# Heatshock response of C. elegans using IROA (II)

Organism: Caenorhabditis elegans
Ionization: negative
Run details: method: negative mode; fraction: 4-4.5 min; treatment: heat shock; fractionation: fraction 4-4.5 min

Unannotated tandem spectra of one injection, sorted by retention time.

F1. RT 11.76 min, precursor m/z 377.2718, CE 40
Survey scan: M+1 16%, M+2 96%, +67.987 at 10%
50.989 = 20
60.009 = 21
60.950 = 22
61.988 = 100
66.064 = 21
78.959 = 26
96.961 = 38
145.094 = 25
311.168 = 34

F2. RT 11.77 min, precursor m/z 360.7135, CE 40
126.905 = 100
360.713 = 20

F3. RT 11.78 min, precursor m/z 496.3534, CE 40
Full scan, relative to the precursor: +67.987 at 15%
78.959 = 37
141.015 = 5
142.018 = 17
152.995 = 4
156.005 = 6
199.048 = 5
200.051 = 8
201.054 = 10
281.247 = 5
282.251 = 4
293.287 = 6
294.291 = 22
295.295 = 55
296.298 = 100
297.301 = 74
298.304 = 33
299.308 = 12

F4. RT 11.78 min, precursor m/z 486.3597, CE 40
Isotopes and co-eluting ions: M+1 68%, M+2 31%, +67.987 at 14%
78.959 = 40
96.961 = 48
112.986 = 4
142.018 = 20
156.006 = 12
200.051 = 4
201.055 = 15
219.065 = 4
282.253 = 5
282.290 = 5
283.254 = 32
283.294 = 49
284.258 = 30
284.297 = 95
285.261 = 42
285.301 = 100
286.265 = 26
286.304 = 50
287.267 = 12

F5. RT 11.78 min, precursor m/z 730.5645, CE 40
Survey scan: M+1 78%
78.959 = 100
140.011 = 69
141.015 = 5
152.995 = 6
267.233 = 26
268.235 = 14
279.232 = 36
280.235 = 38
281.247 = 88
282.251 = 69
283.255 = 30
284.264 = 7

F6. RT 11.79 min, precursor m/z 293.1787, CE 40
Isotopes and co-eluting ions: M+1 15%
57.975 = 65
96.961 = 100
136.089 = 3
192.115 = 5
193.160 = 17
221.153 = 4
249.184 = 4
277.215 = 5
293.178 = 47

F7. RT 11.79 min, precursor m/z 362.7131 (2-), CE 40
60.009 = 4
61.988 = 11
96.961 = 3
126.905 = 100
336.477 = 3
360.715 = 11
362.713 = 26
425.136 = 3
648.256 = 3
723.000 = 3

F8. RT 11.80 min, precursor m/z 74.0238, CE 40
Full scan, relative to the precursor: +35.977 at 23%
55.010 = 2
55.778 = 1
56.013 = 5
56.930 = 1
66.585 = 1
70.087 = 1
72.017 = 7
74.024 = 100

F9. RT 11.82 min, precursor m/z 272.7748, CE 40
126.905 = 100
270.777 = 21
272.775 = 17

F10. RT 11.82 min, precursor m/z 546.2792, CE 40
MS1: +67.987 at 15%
78.959 = 20
140.012 = 8
152.996 = 5
196.038 = 15
281.248 = 100
282.251 = 69
283.254 = 14

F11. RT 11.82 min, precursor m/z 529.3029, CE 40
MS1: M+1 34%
78.959 = 20
79.958 = 4
96.961 = 100
112.986 = 4
122.976 = 8
127.012 = 3
152.995 = 4
156.005 = 6
298.305 = 4
299.308 = 13
326.327 = 6
327.333 = 11
529.304 = 38

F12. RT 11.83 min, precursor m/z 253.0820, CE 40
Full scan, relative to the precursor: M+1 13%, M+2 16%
57.034 = 7
59.013 = 5
68.996 = 5
88.067 = 6
92.959 = 6
112.986 = 9
125.024 = 6
154.091 = 7
253.082 = 100
